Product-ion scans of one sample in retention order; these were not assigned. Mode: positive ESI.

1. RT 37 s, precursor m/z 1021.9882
389.1395 = 23
508.7962 = 16
728.1950 = 18
769.6844 = 25
774.4514 = 8
776.1028 = 28
864.6228 = 22
936.9219 = 11
943.9459 = 25
943.9999 = 100
944.4302 = 15
944.9950 = 24
945.2255 = 5
945.3356 = 6
946.0214 = 25
949.5443 = 9
964.3080 = 19
976.8952 = 22

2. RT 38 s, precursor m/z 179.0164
101.0047 = 100
122.9443 = 33
136.9027 = 31
158.2053 = 16

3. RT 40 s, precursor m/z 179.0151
101.0046 = 100
117.0063 = 21
117.9988 = 24
118.9693 = 21

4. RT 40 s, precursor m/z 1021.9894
103.0608 = 45
413.2757 = 35
459.1900 = 5
554.7509 = 30
584.8163 = 34
660.7238 = 31
682.7337 = 25
716.4062 = 30
728.7056 = 25
731.9623 = 5
767.5161 = 25
797.6360 = 32
847.6884 = 23
893.9714 = 25
930.3119 = 5
943.1465 = 22
943.9914 = 100
944.1063 = 25
944.9901 = 25
947.4667 = 18

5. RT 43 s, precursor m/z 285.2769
130.1586 = 9
135.0436 = 70
162.9719 = 67
174.9483 = 100
196.0622 = 65
202.0517 = 61
212.1792 = 93
227.8799 = 81
251.0874 = 85

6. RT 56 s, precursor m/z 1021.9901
100.9959 = 38
498.2599 = 34
655.9679 = 33
771.7383 = 23
781.7504 = 21
793.5866 = 25
810.6206 = 30
816.8033 = 14
837.5184 = 5
842.5312 = 21
943.9919 = 100
944.9970 = 59
949.6467 = 28
954.1415 = 11

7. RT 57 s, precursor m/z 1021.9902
506.8089 = 25
523.8416 = 26
535.8582 = 24
577.9866 = 30
604.7843 = 36
663.8011 = 5
689.9074 = 14
705.7959 = 32
716.7142 = 41
765.6581 = 34
803.9543 = 14
829.6010 = 10
840.0209 = 15
943.9695 = 100
944.0164 = 83
944.0929 = 36
944.9900 = 34
946.5773 = 17

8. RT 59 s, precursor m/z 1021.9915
349.4158 = 21
538.6592 = 34
578.7581 = 17
589.7990 = 24
595.7398 = 13
669.3312 = 14
681.7670 = 20
748.5296 = 31
787.2098 = 8
855.6691 = 16
943.5502 = 18
943.9836 = 100
944.6326 = 15
945.0226 = 56
949.6184 = 24

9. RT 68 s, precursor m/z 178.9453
101.0050 = 100
110.4857 = 52

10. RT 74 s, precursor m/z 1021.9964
101.0699 = 27
390.7126 = 3
451.5017 = 7
527.0024 = 28
605.7480 = 10
627.8221 = 18
654.8060 = 15
762.1310 = 10
889.3216 = 15
893.0945 = 11
926.3980 = 5
943.9859 = 100
944.9517 = 17
945.0013 = 18
945.0422 = 17
978.4922 = 13
980.6101 = 13

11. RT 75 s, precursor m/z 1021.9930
252.9325 = 25
285.1727 = 35
413.2771 = 5
423.3785 = 37
556.2042 = 30
558.5818 = 37
612.7098 = 14
614.3267 = 9
616.2076 = 12
633.1051 = 29
637.8715 = 30
685.7679 = 45
787.6887 = 25
849.8382 = 44
934.2787 = 15
942.5583 = 20
943.7051 = 8
943.8297 = 21
943.9901 = 100
944.0865 = 36
944.9698 = 23
944.9883 = 45
945.0836 = 23
945.3651 = 10

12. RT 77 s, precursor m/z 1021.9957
277.0128 = 5
281.0973 = 10
371.3653 = 36
460.1029 = 29
460.8247 = 23
523.4184 = 26
526.5010 = 28
599.7733 = 25
616.8557 = 22
682.3590 = 5
693.6823 = 31
710.2397 = 31
837.9980 = 23
841.1929 = 29
871.3835 = 25
901.7715 = 26
929.1766 = 20
943.9838 = 100
945.0023 = 27
945.2664 = 17
946.0270 = 18
946.9639 = 10
972.2475 = 5

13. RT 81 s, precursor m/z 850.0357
239.2677 = 32
420.8028 = 30
432.9290 = 40
475.7044 = 49
493.1515 = 35
511.5563 = 5
565.2629 = 19
570.7796 = 53
575.7689 = 33
586.4391 = 37
611.6811 = 40
621.7590 = 15
625.6957 = 53
630.3543 = 43
634.3983 = 25
675.9791 = 33
686.6652 = 26
724.8258 = 24
808.0104 = 100
808.0527 = 33

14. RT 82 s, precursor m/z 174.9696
101.0021 = 30
120.9224 = 34
133.0711 = 36
138.9480 = 32
156.9628 = 100
174.9722 = 31

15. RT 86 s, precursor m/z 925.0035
111.9784 = 3
115.0381 = 4
175.9869 = 4
227.9218 = 3
232.9306 = 3
234.9126 = 4
247.9292 = 5
259.9390 = 3
268.0021 = 3
299.9183 = 3
319.9333 = 10
321.9419 = 4
368.9791 = 3
433.9429 = 5
456.9229 = 4
545.9570 = 4
565.9713 = 8
567.9484 = 4
675.9885 = 4
677.9713 = 11
678.0640 = 3
678.9741 = 3
690.7906 = 3
789.9964 = 8
790.9931 = 6
922.0086 = 100
923.0210 = 29
923.1116 = 4

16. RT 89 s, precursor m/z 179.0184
101.0014 = 100
105.2246 = 5
109.1592 = 23
116.4104 = 35
120.9571 = 36

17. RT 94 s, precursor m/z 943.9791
187.0551 = 80
204.9876 = 74
292.1930 = 64
425.1024 = 13
451.6885 = 13
565.9821 = 72
659.0256 = 92
681.7415 = 74
681.8647 = 36
705.7167 = 100
855.2896 = 74

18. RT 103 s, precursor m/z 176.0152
116.9805 = 80
130.0101 = 95
138.9621 = 86
156.9586 = 100
156.9747 = 73

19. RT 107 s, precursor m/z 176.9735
101.0001 = 58
106.9932 = 47
126.0220 = 33
138.9667 = 53
174.9716 = 100

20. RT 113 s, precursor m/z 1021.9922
103.0628 = 34
264.1588 = 34
455.3044 = 23
555.7265 = 25
640.7309 = 26
660.2482 = 26
663.8842 = 13
668.8266 = 20
746.8533 = 26
789.9763 = 20
797.1416 = 7
800.2352 = 24
804.7231 = 20
831.7877 = 29
843.4636 = 24
857.1252 = 25
883.5229 = 19
943.9868 = 100
944.9968 = 25
945.0088 = 16
946.0215 = 29
946.3338 = 28
947.0503 = 30
1007.9495 = 30

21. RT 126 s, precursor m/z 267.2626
131.0036 = 37
134.9442 = 100
138.9690 = 40
160.9002 = 38
166.0430 = 40
180.9056 = 34
183.9082 = 29
194.9103 = 52
206.8584 = 56
234.9526 = 36
239.9424 = 38

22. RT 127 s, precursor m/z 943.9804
107.9713 = 19
132.9862 = 22
364.3532 = 34
447.2669 = 21
452.7175 = 23
511.7953 = 13
654.7517 = 8
671.5316 = 21
682.7442 = 23
861.5768 = 15
877.2808 = 6
943.9922 = 100

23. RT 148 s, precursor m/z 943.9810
322.1519 = 44
678.0506 = 100
711.6990 = 60
721.0051 = 56
739.9719 = 10
767.6701 = 56
879.9409 = 72

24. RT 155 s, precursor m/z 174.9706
97.9707 = 56
121.9509 = 40
138.9563 = 83
139.9455 = 39
156.9708 = 100

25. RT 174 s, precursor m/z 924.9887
149.9493 = 5
175.9922 = 5
193.8528 = 5
236.9548 = 5
256.9747 = 5
258.9610 = 6
305.8414 = 4
321.9323 = 8
323.9723 = 6
327.3809 = 5
339.9355 = 6
341.9587 = 6
432.9464 = 5
453.9567 = 9
498.4866 = 4
545.9532 = 5
545.9839 = 5
558.3981 = 4
565.9531 = 10
566.9395 = 8
606.7775 = 5
677.9823 = 20
722.7794 = 5
724.6588 = 4
789.9960 = 22
790.9895 = 11
922.0103 = 100
923.0103 = 37

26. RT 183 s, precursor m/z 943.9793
353.1200 = 45
406.8876 = 27
438.7340 = 33
496.8627 = 28
506.6842 = 38
510.0004 = 32
546.7780 = 30
609.5276 = 21
628.8318 = 42
748.3826 = 41
821.1170 = 25
943.9857 = 100

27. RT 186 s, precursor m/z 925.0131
96.0145 = 5
197.9087 = 5
229.9227 = 6
230.9277 = 5
250.9158 = 8
276.9216 = 5
341.9361 = 6
342.9167 = 4
360.1708 = 5
406.4497 = 5
413.9513 = 5
433.9524 = 7
453.9561 = 10
563.9807 = 5
565.9557 = 7
676.6052 = 4
677.9858 = 20
678.9626 = 7
698.8760 = 5
789.9933 = 8
790.9905 = 5
791.2123 = 4
867.3809 = 4
872.6350 = 5
921.5659 = 5
921.6867 = 5
922.0074 = 100
923.0131 = 50

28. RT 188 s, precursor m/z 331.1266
96.0770 = 32
117.0472 = 30
124.0835 = 35
125.0854 = 36
127.0272 = 37
127.0917 = 100
131.0037 = 48
203.0376 = 27
232.0604 = 37
236.8817 = 30
244.0635 = 19
258.1151 = 31
298.0914 = 30

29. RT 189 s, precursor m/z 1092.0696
107.9691 = 33
169.0883 = 28
171.0983 = 100
172.0411 = 20
172.1064 = 39
192.9480 = 22
332.3227 = 42
339.2815 = 26
349.8511 = 32
353.1085 = 36
474.4075 = 33
582.9694 = 21
672.7697 = 26
679.2122 = 14
730.0652 = 22
823.1024 = 33
849.1547 = 21
895.7394 = 33
915.8475 = 26
943.9531 = 20
965.6558 = 38
987.9243 = 10
1016.5164 = 33
1030.6907 = 23
1035.9111 = 15

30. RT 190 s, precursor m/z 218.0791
97.9944 = 37
119.0670 = 27
121.0909 = 33
132.0450 = 29
145.0527 = 31
146.0584 = 30
147.0753 = 30
148.0727 = 26
156.0969 = 6
168.9355 = 36
175.9739 = 31
202.0489 = 35
203.0601 = 100
205.0703 = 30

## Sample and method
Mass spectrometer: maXis
Preparation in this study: Compounds diluted from 10 mM DMSO stock to 10 µM in methanol; Kinetex C18 column, 7 min water-acetonitrile gradient with 0.1% formic acid; maXis qTOF, positive ESI, data-dependent MS/MS.
Study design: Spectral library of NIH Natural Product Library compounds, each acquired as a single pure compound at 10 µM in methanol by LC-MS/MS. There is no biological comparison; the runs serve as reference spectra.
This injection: run type: standard; material: natural product library compound MLS000876987; method: Bruker maXis qTOF, positive ESI, C18 reversed phase LC-MS/MS
Data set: NIH Natural Products Library
